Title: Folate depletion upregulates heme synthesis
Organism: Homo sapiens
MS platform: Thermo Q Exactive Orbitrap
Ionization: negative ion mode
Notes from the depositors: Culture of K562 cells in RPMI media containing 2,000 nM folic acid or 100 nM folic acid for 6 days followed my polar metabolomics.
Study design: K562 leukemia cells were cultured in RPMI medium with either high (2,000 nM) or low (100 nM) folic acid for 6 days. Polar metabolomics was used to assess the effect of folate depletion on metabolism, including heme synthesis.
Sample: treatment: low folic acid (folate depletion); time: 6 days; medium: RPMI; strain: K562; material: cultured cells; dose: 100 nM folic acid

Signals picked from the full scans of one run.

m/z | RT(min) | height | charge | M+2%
70.006 | 3.00 | 1.6e5 | - | -
230.030 | 3.00 | 1.4e5 | - | -
385.060 | 3.00 | 1.2e5 | - | -
375.030 | 3.00 | 1.0e5 | - | -
157.037 | 3.04 | 5.1e5 | - | -
173.009 | 3.04 | 4.9e5 | - | -
156.999 | 3.04 | 4.9e5 | - | -
183.041 | 3.04 | 3.8e5 | - | -
314.052 | 3.04 | 3.7e5 | - | -
89.024 | 3.04 | 3.7e5 | - | -
100.040 | 3.04 | 2.3e5 | - | -
225.051 | 3.04 | 2.0e5 | - | -
545.077 | 3.04 | 1.9e5 | - | -
335.062 | 3.04 | 1.8e5 | - | -
373.089 | 3.04 | 1.7e5 | - | -
311.168 | 3.04 | 1.5e5 | - | -
577.105 | 3.04 | 1.4e5 | - | -
348.094 | 3.04 | 1.3e5 | - | -
329.062 | 3.04 | 1.2e5 | - | -
281.030 | 3.04 | 1.2e5 | - | -
338.052 | 3.04 | 1.1e5 | - | -
312.083 | 3.04 | 1.1e5 | - | -
328.103 | 3.06 | 9.1e4 | - | -
374.073 | 3.07 | 4.3e5 | 1 | -
88.004 | 3.07 | 4.0e5 | - | -
367.088 | 3.07 | 3.6e5 | 1 | -
159.041 | 3.07 | 3.4e5 | - | -
141.019 | 3.07 | 3.1e5 | - | -
102.056 | 3.07 | 2.2e5 | - | -
515.067 | 3.07 | 1.9e5 | 1 | -
223.072 | 3.07 | 1.3e5 | - | -
299.051 | 3.07 | 1.3e5 | - | -
276.072 | 3.07 | 1.1e5 | - | -
271.046 | 3.07 | 1.1e5 | - | -
476.104 | 3.07 | 1.1e5 | - | -
369.057 | 3.07 | 1.0e5 | - | -
335.052 | 3.07 | 9.8e4 | - | -
248.041 | 3.07 | 9.0e4 | - | -
245.049 | 3.07 | 8.6e4 | - | -
363.083 | 3.07 | 8.5e4 | - | -
240.999 | 3.07 | 8.0e4 | - | -
323.052 | 3.07 | 7.8e4 | - | -
282.073 | 3.07 | 7.8e4 | - | -
337.068 | 3.09 | 1.5e5 | - | -
200.020 | 3.11 | 6.4e5 | - | -
285.025 | 3.11 | 5.7e5 | 1 | -
144.030 | 3.11 | 4.8e5 | - | -
268.046 | 3.11 | 4.3e5 | 1 | -
100.985 | 3.11 | 3.6e5 | - | -
340.031 | 3.11 | 2.9e5 | - | -
342.046 | 3.11 | 2.7e5 | 1 | -
312.073 | 3.11 | 2.7e5 | 1 | -
194.046 | 3.11 | 2.7e5 | - | -
260.041 | 3.11 | 2.5e5 | - | -
188.056 | 3.11 | 2.5e5 | - | -
95.980 | 3.11 | 2.0e5 | - | -
311.060 | 3.11 | 1.8e5 | - | -
271.009 | 3.11 | 1.8e5 | - | -
175.025 | 3.11 | 1.8e5 | - | -
265.083 | 3.11 | 1.6e5 | - | -
194.009 | 3.11 | 1.6e5 | - | -
276.535 | 3.11 | 1.5e5 | - | -
235.072 | 3.11 | 1.5e5 | - | -
271.057 | 3.11 | 1.4e5 | - | -
223.024 | 3.11 | 1.3e5 | - | -
394.126 | 3.11 | 1.2e5 | - | -
205.160 | 3.11 | 1.2e5 | - | -
303.055 | 3.11 | 1.0e5 | - | -
273.044 | 3.11 | 9.9e4 | - | -
308.089 | 3.11 | 9.8e4 | - | -
268.082 | 3.11 | 9.4e4 | - | -
348.057 | 3.11 | 8.8e4 | - | -
281.041 | 3.11 | 8.8e4 | - | -
331.067 | 3.11 | 8.5e4 | - | -
331.078 | 3.11 | 8.0e4 | - | -
338.072 | 3.11 | 7.8e4 | - | -
249.061 | 3.11 | 7.3e4 | - | -
235.036 | 3.11 | 7.3e4 | - | -
289.020 | 3.11 | 7.3e4 | - | -
384.057 | 3.13 | 5.6e5 | - | -
325.067 | 3.13 | 5.2e5 | 1 | -
554.079 | 3.13 | 2.8e5 | 1 | -
272.077 | 3.13 | 1.8e5 | - | -
101.032 | 3.14 | 5.0e5 | - | -
375.057 | 3.14 | 2.7e5 | 1 | -
270.025 | 3.14 | 2.6e5 | - | -
430.099 | 3.14 | 2.1e5 | - | -
306.060 | 3.14 | 2.0e5 | - | -
320.062 | 3.14 | 1.6e5 | - | -
105.936 | 3.14 | 1.0e5 | - | -
239.140 | 3.14 | 1.0e5 | - | -
126.056 | 3.14 | 9.9e4 | - | -
329.051 | 3.14 | 9.5e4 | - | -
335.026 | 3.14 | 8.3e4 | - | -
400.088 | 3.14 | 8.2e4 | - | -
256.082 | 3.14 | 8.1e4 | - | -
227.067 | 3.14 | 7.8e4 | - | -
399.104 | 3.14 | 7.3e4 | - | -
399.068 | 3.14 | 7.2e4 | - | -
290.051 | 3.16 | 1.9e5 | - | -
